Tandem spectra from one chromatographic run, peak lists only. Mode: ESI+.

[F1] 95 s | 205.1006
m/e          int
90.0417      5
91.0545      13
103.0548     7
105.0704     6
109.0631     6
110.0678     4
115.0575     46
116.0617     16
117.0645     18
118.0659     100
119.0707     13
128.0511     6
130.0654     18
131.0629     5
132.0785     21
133.0766     8
140.0489     3
142.0648     46
143.0726     67
144.0800     42
144.1675     4
145.0752     8
146.0615     92
147.0645     17
155.0554     5
156.0615     4
159.0898     21
160.0888     9
170.0582     19
171.0603     7
182.9881     3
188.0706     10
189.0825     4

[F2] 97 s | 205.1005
m/e          int
78.0363      4
91.0578      7
92.0609      8
104.0407     6
115.0570     26
116.0591     8
117.0592     30
118.0662     100
119.0719     3
127.0539     3
128.0474     3
129.0664     5
130.0649     12
132.0804     24
140.0494     11
142.0634     38
143.0750     25
144.0797     43
145.0844     11
146.0608     83
147.0618     10
155.0639     7
159.0834     4
160.0807     6
170.0609     12
181.1391     3
188.0724     20

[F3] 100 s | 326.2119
m/e          int
70.0686      20
116.0724     11
117.0687     4
146.0201     6
152.0584     7
167.1697     6
172.0358     7
184.1541     9
213.1237     100
214.1301     25
215.1375     8
229.1617     6
234.0996     7
274.1556     5
277.0764     6
285.0806     6

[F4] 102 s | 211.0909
m/e          int
114.0485     3
131.0507     5
138.1268     3
143.0620     3
155.0518     5
165.1155     5
167.0527     5
168.0677     61
169.0726     8
179.0601     9
181.0755     3
182.0829     9
183.0887     25
184.0922     4
185.0946     5
192.0610     3
194.0759     3
196.0626     51
197.0668     17
211.0869     100

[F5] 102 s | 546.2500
m/e          int
70.0673      8
84.0483      6
119.0787     7
141.1017     8
142.0835     9
146.0585     7
147.0771     7
157.0957     17
167.0789     7
175.0737     9
185.0888     65
186.1140     6
187.1115     12
196.1148     6
198.0656     6
199.1048     7
200.1072     7
202.1230     6
213.0882     7
215.1362     24
216.1455     7
217.0826     7
218.1519     9
219.0755     8
230.1143     14
235.0931     17
236.0890     9
242.1353     7
270.1175     8
277.1185     6
296.1248     7
314.1434     16
332.1461     100
333.1484     6
360.1390     6
410.1901     6

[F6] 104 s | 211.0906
m/e          int
70.0669      4
84.0425      4
86.0941      3
91.0545      4
95.0507      5
142.0574     3
166.0670     2
167.0542     5
168.0674     100
169.0712     15
171.0571     5
172.9715     2
177.0444     2
179.0609     13
182.0822     7
183.0922     79
184.0923     12
186.2097     2
192.0742     3
193.0831     2
194.1115     2
196.0626     44
197.0706     48
198.0746     5

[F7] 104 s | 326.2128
m/e          int
70.0669      8
71.0872      4
86.0941      7
98.0001      6
109.0669     6
110.0744     5
112.1100     5
116.0723     24
120.0731     6
122.0813     7
156.0774     7
169.1284     4
172.0385     7
178.0296     5
183.1488     9
185.0893     4
185.1647     4
191.0420     6
213.1225     100
214.1223     7
215.1496     5
219.0755     7
229.1519     11
231.0955     4
236.0443     4
241.1444     4
246.0991     7
298.1087     4
306.2194     6
315.9101     10
322.1835     6

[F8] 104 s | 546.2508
m/e          int
68.0519      6
70.0698      7
72.0813      5
74.0624      5
102.0542     5
103.0547     4
119.0787     4
127.0897     5
130.0529     4
142.0802     7
148.0589     14
157.0930     27
167.0954     5
169.0893     4
181.0659     6
185.0938     38
187.1104     16
200.1162     5
203.0991     9
215.1351     17
217.0800     4
230.1081     6
235.0897     30
236.0932     4
241.1190     4
245.0637     5
269.1336     4
296.1200     8
314.1322     7
316.1754     5
317.1803     4
331.1635     7
332.1465     100
333.1430     10
446.1780     7
476.2356     4

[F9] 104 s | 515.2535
m/e          int
73.0784      5
102.0542     6
127.0897     13
128.0905     8
129.1024     6
141.0965     7
148.0579     13
155.0844     16
168.1104     8
169.0969     8
184.1020     6
186.1218     27
187.1241     6
188.1020     6
205.0806     17
214.1106     19
215.1402     5
221.0898     5
226.1608     5
231.1149     6
239.1195     5
245.1067     5
256.1188     6
265.1434     7
273.0799     7
284.1270     8
302.1369     100
303.1374     22
304.1461     6
312.1936     6
367.1405     6
384.1140     6
385.1516     7
401.2130     5
410.2030     6
424.4352     8

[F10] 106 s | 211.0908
m/e          int
140.0514     2
142.0499     2
167.0593     2
168.0677     81
169.0725     14
179.0618     3
181.0758     5
182.0881     5
183.0927     42
184.0969     7
193.0818     3
196.0641     48
197.0712     15
211.0869     100

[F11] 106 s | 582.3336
m/e          int
84.0804      7
129.1040     44
179.0689     5
195.0866     10
208.1394     8
212.1868     5
213.1092     7
215.1388     100
216.1394     27
225.1364     4
225.2512     8
226.1556     6
227.1494     4
239.1493     14
240.1325     44
254.1470     5
280.2047     7
281.0803     6
286.0500     5
307.2198     5
323.1827     6
324.1174     6
325.2205     5
333.1600     7
339.1638     6
343.2282     18
344.2332     6
348.1584     5
351.1705     18
352.1612     7
361.1563     5
368.2014     16
465.2467     15
483.2688     5
570.0629     5
582.3251     40

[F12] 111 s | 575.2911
m/e          int
70.0699      9
116.0723     10
120.0813     35
184.0848     10
188.1108     13
198.1260     10
202.1413     14
213.1256     9
216.1000     13
217.1285     88
226.1204     32
230.1113     17
231.1247     10
233.1350     11
234.1076     19
245.1304     100
246.1358     17
247.1102     14
296.1784     10
314.1453     15
323.1641     10
331.1619     32
341.1232     9
343.1903     13
361.9440     11
385.1855     17
391.1169     10
394.1862     10
410.2033     11
416.1765     9
428.2099     78
430.2395     13
442.2515     18
499.8923     10
528.9194     14
558.2686     10

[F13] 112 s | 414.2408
m/e          int
70.0657      9
86.0998      9
101.0716     3
116.0708     5
130.0503     18
143.1182     13
147.0785     51
197.1251     2
198.1208     4
199.1111     3
213.1225     20
214.1256     4
226.1174     3
227.1041     8
244.1288     100
245.1334     15
246.1372     3

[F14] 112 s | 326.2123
m/e          int
70.0683      17
83.0639      7
86.0975      7
98.0570      7
116.0930     6
129.1026     7
130.0604     6
138.0072     9
138.1345     6
146.0279     9
147.1082     5
166.0919     5
173.9793     7
183.1516     5
184.1369     6
190.0347     21
192.0303     7
199.0899     6
205.0976     5
207.1108     6
209.1431     4
211.1356     6
213.1247     100
214.1320     27
215.1412     20
217.1272     5
228.1113     8
229.1618     11
252.1359     4
273.0698     7
321.1779     11

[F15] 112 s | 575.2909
m/e          int
120.0798     23
121.0905     14
126.0562     14
147.0953     9
156.0856     7
157.0986     9
169.1287     9
172.9718     8
188.0817     7
200.1346     8
215.1032     8
216.0627     7
217.1327     100
218.1386     8
226.1224     35
234.1116     22
244.1275     22
245.1310     40
246.1325     12
259.0861     12
262.9893     9
290.1617     14
295.1888     9
299.1226     13
314.1456     13
323.1814     8
331.1608     65
342.1768     9
358.1662     8
385.1647     7
402.6987     7
415.2281     10
428.2168     52
429.2175     15
431.2127     10
459.1768     8

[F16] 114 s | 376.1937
m/e          int
70.0691      52
86.0943      11
110.0679     7
120.0756     8
121.0695     9
125.0761     17
136.0757     42
137.0803     13
141.1020     7
146.0588     7
147.0542     13
153.0978     12
159.1031     9
162.0667     13
169.0908     11
182.0825     10
183.1020     10
198.9911     9
199.1799     9
201.0826     8
211.1391     11
213.1207     10
221.1281     9
229.1532     24
233.1243     100
234.1325     23
235.1453     8
236.0055     7
245.1405     10
251.1147     10
276.0829     8
279.1389     12
293.0572     8
312.1966     34
313.1798     10
358.1745     8

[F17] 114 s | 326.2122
m/e          int
70.0658      12
84.0485      5
86.0986      15
110.0679     4
116.0704     18
126.0573     4
144.0704     4
146.0267     8
148.0685     4
156.0299     4
156.1010     4
169.1039     5
172.0509     3
175.0909     4
183.1473     12
184.1488     5
190.0321     4
191.0424     3
199.0720     3
211.1391     4
212.0200     4
212.1313     4
213.1226     100
214.1298     8
215.1340     4
218.0676     4
225.0889     4
229.1551     16
233.0867     4
237.1134     5
256.0989     3
272.1753     3
295.1342     4
303.1824     5
320.1736     5
321.2009     4

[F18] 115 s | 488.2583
m/e          int
70.0683      15
86.0943      10
110.0880     8
120.0826     14
129.0721     11
138.0597     8
147.0765     9
154.0508     11
170.0473     9
171.0822     13
179.1117     8
182.0453     47
197.1292     8
199.1026     9
212.0887     12
213.1166     9
215.1386     17
217.1327     19
221.0523     12
225.1654     8
229.1554     100
230.1533     16
240.0872     10
243.1287     8
244.1329     54
245.1281     49
246.0459     11
246.1696     8
248.1438     9
259.0965     8
263.0690     19
292.1157     9
326.1091     8
341.1816     58
342.1861     18
481.1876     9

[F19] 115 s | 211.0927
m/e          int
70.0646      9
118.0933     7
129.0520     7
138.1308     8
140.0440     13
154.0695     8
166.0591     7
168.0707     100
168.9843     4
169.0740     13
170.0585     7
178.0980     7
179.0605     13
181.0792     13
182.0841     8
183.0949     47
193.0742     10
196.0593     56
196.9350     5
197.0705     62
200.0535     8

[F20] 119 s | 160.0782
m/e          int
77.0375      11
105.0446     7
117.0637     17
130.0679     7
132.0820     8
158.0671     5
160.0773     100

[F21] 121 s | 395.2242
m/e          int
70.0709      16
110.0738     100
120.0687     7
152.0271     5
155.0935     88
181.1035     7
182.1272     10
195.1444     6
199.1060     9
209.0919     8
211.1408     14
215.1127     7
217.1164     68
218.1203     7
221.1059     13
227.1191     7
238.1438     9
244.1337     6
248.1174     7
249.1006     39
266.1269     80
267.1286     8
300.1346     6
302.1586     12
314.1718     20
315.1888     6
320.8356     7
321.2000     7
323.1917     6
328.1387     8
334.1818     6
339.2097     8
345.1743     10
346.1533     6
351.3993     6
363.1779     8

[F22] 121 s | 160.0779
m/e          int
77.0430      6
91.0547      3
92.0671      2
93.0605      3
95.0509      6
101.0396     3
105.0706     3
115.0604     2
116.0563     3
117.0592     11
118.0633     5
126.0430     3
129.0448     2
130.0688     5
132.0765     5
134.0524     2
141.0718     2
144.0475     2
145.0457     3
146.0819     3
158.0624     2
160.0764     100

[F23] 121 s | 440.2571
m/e          int
70.0650      9
86.1002      24
98.0571      6
116.0713     6
125.0717     12
167.0815     12
169.1371     6
171.0729     10
183.1458     24
184.1088     30
185.0907     10
195.0941     6
196.0619     15
197.9943     9
211.1453     13
212.1049     100
213.0873     35
214.0940     7
215.1408     9
227.0966     6
228.0984     8
229.1562     65
230.1167     16
264.1278     10
267.1343     6
283.1149     6
307.1664     7
308.1714     7
309.1384     7
310.1332     7
310.7319     8
325.1900     8
326.2056     16
327.1726     21
389.1787     7
438.2570     9

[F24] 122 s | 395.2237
m/e          int
70.0661      15
110.0723     100
122.0745     9
123.0570     8
139.0877     8
155.0938     73
176.0791     17
183.1484     11
187.1364     9
188.0761     8
189.0827     10
199.1080     9
204.0842     8
211.1404     10
217.1181     73
220.1245     11
221.0995     9
225.1341     10
235.1199     16
238.1402     9
245.1161     24
248.1154     9
249.1059     22
265.9541     9
266.1268     64
267.1277     18
272.1515     18
287.1295     8
314.2033     11
317.1695     11
321.2038     12
322.1670     8
323.1918     7
328.1474     15
339.2027     18
345.1651     13

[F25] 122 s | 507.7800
m/e          int
70.0667      10
110.0704     10
126.0527     8
155.0936     18
159.0896     13
166.0673     19
183.1436     8
195.1118     9
207.1256     12
208.1111     11
209.1003     10
217.1178     100
224.1226     8
235.1171     17
237.1163     21
248.1213     9
249.0941     8
266.1273     25
272.1390     10
276.1120     8
295.1514     10
300.1479     10
314.1736     65
315.1656     10
318.1590     12
328.7291     11
337.1788     12
345.1628     29
346.1578     24
363.1766     35
369.2206     9
446.2143     10
473.2225     13
474.2144     23
475.2092     10
491.2439     13

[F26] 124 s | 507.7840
m/e          int
70.0652      6
101.0725     5
110.0729     22
155.0916     9
166.0621     6
181.0983     8
182.1031     7
183.1519     7
191.0813     9
195.1154     9
208.1088     8
217.1199     100
218.1215     11
219.1259     5
223.1211     6
226.1199     6
235.1185     6
237.1187     9
246.1271     13
249.0981     11
266.1267     29
296.1561     7
314.1741     37
315.1764     8
328.1749     6
328.6861     6
345.1698     18
346.1602     18
363.1786     29
446.2213     8
448.2707     6
473.2269     17
474.2133     21
475.2159     7
476.2592     7
491.2421     7

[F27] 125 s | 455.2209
m/e          int
71.0711      8
116.0724     7
129.0736     6
152.0820     11
157.1385     6
165.1321     6
169.1415     11
172.0759     6
174.1390     6
181.0959     6
188.0760     7
195.0809     7
197.1698     6
200.1346     7
211.1429     6
215.1377     100
223.1420     7
226.1158     7
229.1241     7
241.0792     8
244.1334     7
245.1026     11
253.1287     6
255.1509     6
256.1348     7
263.1443     7
271.1665     6
282.1287     9
292.1302     9
320.1049     7
323.2374     8
332.1685     6
335.1259     7
350.1692     6
400.2337     8
429.1766     6

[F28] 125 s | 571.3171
m/e          int
110.0679     5
133.0578     4
150.9835     5
173.0975     6
182.1098     4
189.8284     5
198.1287     4
212.1034     5
213.1185     11
215.1392     34
216.0859     4
217.1366     7
218.1190     5
222.0768     4
225.1174     6
230.1138     100
231.1027     7
235.1249     5
237.0838     4
243.1334     32
260.1542     5
284.1237     5
287.1725     4
300.9222     4
303.2044     4
311.6649     4
321.1469     5
339.2082     4
343.1552     4
389.2286     4
391.2433     4
404.0941     4
428.2139     9
437.6963     4
467.2235     5
474.2353     5

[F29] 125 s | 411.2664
m/e          int
70.0680      12
110.0662     6
116.0714     26
129.1026     5
136.0746     6
146.0664     4
152.0663     5
153.1036     4
160.0604     5
166.0590     4
169.1370     4
171.1540     24
172.1512     4
175.1246     5
195.1165     4
199.1432     8
200.1165     7
211.1019     5
213.1226     100
214.1306     10
215.1304     18
227.1015     6
228.1209     4
236.1425     4
243.1583     5
244.1313     5
247.1104     5
252.1662     5
253.1333     8
282.1822     4
312.2053     4
317.6917     7
326.2355     6
369.2203     4
374.1606     4
407.3425     6

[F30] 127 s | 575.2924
m/e          int
70.0699      12
98.0665      8
120.0835     17
121.0861     8
142.1108     10
147.0815     16
162.0991     8
181.0836     10
187.0943     8
195.1077     9
201.1319     7
203.1066     10
215.1439     9
216.1043     17
217.1325     100
223.0849     8
226.1205     10
227.1074     13
230.1175     15
231.0958     8
234.1095     15
244.1209     8
245.1276     44
266.0891     8
267.1195     13
286.1580     9
325.1772     9
331.1596     39
342.1876     9
356.6521     9
364.1548     8
428.2159     62
429.2184     19
442.2422     10
463.2227     8
488.2463     8

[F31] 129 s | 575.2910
m/e          int
70.0647      17
120.0817     76
126.0541     13
139.1254     9
141.0870     11
181.0662     15
183.1487     16
195.1234     12
197.1343     18
209.1034     10
210.1310     10
211.1422     20
213.0840     10
217.1356     87
226.1216     17
229.1450     13
231.1155     14
235.1155     17
245.1276     47
266.1208     15
300.1823     9
302.1624     13
305.1615     13
323.1775     17
326.1988     16
331.1637     60
332.1590     10
342.1744     10
380.1599     10
402.4052     15
411.1731     10
415.2417     10
416.4506     16
428.2148     100
429.2246     10
470.2328     11

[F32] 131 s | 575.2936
m/e          int
74.0626      10
98.0570      10
120.0832     32
136.0746     12
147.0773     14
189.0915     11
195.1166     10
198.1256     13
199.0719     16
212.0941     17
213.1444     14
217.1355     84
218.1340     35
222.1149     11
226.1176     42
237.1188     10
244.1332     19
245.1325     33
246.1071     10
266.1200     11
272.2068     10
304.1968     24
313.1522     11
323.1710     13
331.1644     85
332.1683     21
342.1919     12
373.2119     11
397.1791     11
428.2169     100
429.2113     26
432.1531     11
442.2386     12
447.2615     20
448.2589     11
470.2322     11

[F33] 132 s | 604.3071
m/e          int
70.0665      14
116.0724     19
136.0749     27
147.0696     14
148.0530     13
169.1329     71
197.1280     67
201.1277     20
216.1141     15
217.1312     10
227.1021     53
229.1535     53
233.1293     66
234.1323     14
244.1322     61
245.1178     28
261.1230     100
262.1262     18
293.1225     18
295.1670     11
318.1920     12
326.1699     67
332.1961     10
342.1862     11
360.1910     46
361.2062     15
362.2034     12
390.1649     15
399.2015     11
409.1715     11
423.2549     11
441.2318     36
451.1745     11
461.2389     14
489.2412     41
490.2448     19

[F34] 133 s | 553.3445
m/e          int
70.0663      2
130.0507     2
147.0780     13
169.1321     2
183.1500     9
197.1297     2
211.1457     17
212.1487     2
227.1040     4
244.1318     100
245.1325     8
310.2137     3
553.3391     2

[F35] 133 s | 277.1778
m/e          int
46.0511      9
70.0664      30
72.0821      11
84.0452      22
86.0978      44
87.1027      12
98.0635      10
110.1014     8
114.0692     7
115.0904     11
120.0827     7
127.1228     8
128.0764     8
130.0534     25
137.0683     7
142.1109     8
147.0799     32
151.1169     6
152.0822     7
165.1405     7
166.1414     9
167.1535     10
169.1337     44
170.1334     15
183.1506     100
184.1493     10
195.0723     6
197.1303     24
199.0991     6
211.1452     60
212.1562     7
227.1044     39
237.1332     7
244.1327     25
246.1328     14
264.2088     22

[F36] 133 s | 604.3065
m/e          int
70.0700      9
72.0850      7
98.0571      8
116.0719     26
119.0512     8
136.0776     37
169.1354     45
185.1592     5
197.1296     44
211.1365     8
217.1234     8
227.1032     100
228.1033     10
229.1198     17
233.1319     49
234.1331     8
244.1301     16
245.1157     23
261.1247     72
262.1299     15
293.1221     9
298.1679     7
314.1773     8
326.1746     83
327.1774     22
332.1852     6
342.1818     11
360.1935     49
361.1990     10
441.2332     35
442.2354     8
461.2357     19
462.2305     7
489.2353     51
490.2357     11
604.3026     17

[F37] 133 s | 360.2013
m/e          int
70.0673      10
98.0600      4
104.0523     10
110.0747     4
116.0704     4
120.0827     9
130.0658     3
153.1002     7
154.1012     4
172.1180     4
181.1050     4
182.1186     4
183.1492     7
184.1111     3
192.0659     3
192.1543     4
201.1256     4
213.0888     3
217.1349     9
218.1243     3
229.1558     100
230.1638     17
231.1623     7
237.0448     3
241.1550     3
243.1288     6
247.1098     9
249.1088     4
263.1406     4
281.1877     4
312.2057     4
313.1976     7
336.1657     4
345.1541     3
347.1702     3
357.2547     4

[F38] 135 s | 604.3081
m/e          int
70.0701      5
116.0718     12
136.0770     46
169.1354     48
170.1385     6
181.0971     3
197.1292     45
198.1367     5
201.1220     6
227.1035     100
228.1087     7
229.1215     9
233.1296     58
234.1320     7
245.1156     14
261.1263     70
262.1305     10
293.1133     5
298.1782     6
314.1841     6
326.1732     76
327.1760     7
342.1839     12
344.1855     5
360.1929     39
361.1967     7
423.2305     4
441.2354     32
442.2456     3
443.2394     5
461.2462     16
462.2427     4
489.2383     56
490.2432     12
491.2437     4
604.3047     13

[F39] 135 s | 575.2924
m/e          int
70.0665      5
98.0636      5
110.0756     6
120.0833     29
167.0955     4
176.0711     5
183.1159     5
195.1162     6
198.1260     12
213.0965     5
216.0997     19
217.1317     62
218.1398     6
226.1152     37
227.1120     11
229.1497     10
234.1069     14
244.1325     7
245.1292     56
246.1342     6
313.1540     14
314.1378     15
323.1703     7
324.1723     4
331.1624     63
332.1677     16
341.1539     6
342.1794     13
391.2318     4
411.2123     4
428.2196     100
429.2195     15
430.2262     8
442.2322     5
532.3278     4
575.2950     13

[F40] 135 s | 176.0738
m/e          int
77.0375      3
89.0348      2
92.0538      3
104.0581     3
116.0521     2
117.0499     2
120.0480     5
121.0439     4
130.0690     29
131.0676     3
133.0435     3
134.0652     7
144.0477     5
146.0591     3
148.0921     4
157.0510     2
158.0611     19
159.0684     100
160.0737     11
162.0542     3
174.0920     8
176.0739     12

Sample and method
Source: Pseudomonas aeruginosa
Mass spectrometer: microTOF LC
This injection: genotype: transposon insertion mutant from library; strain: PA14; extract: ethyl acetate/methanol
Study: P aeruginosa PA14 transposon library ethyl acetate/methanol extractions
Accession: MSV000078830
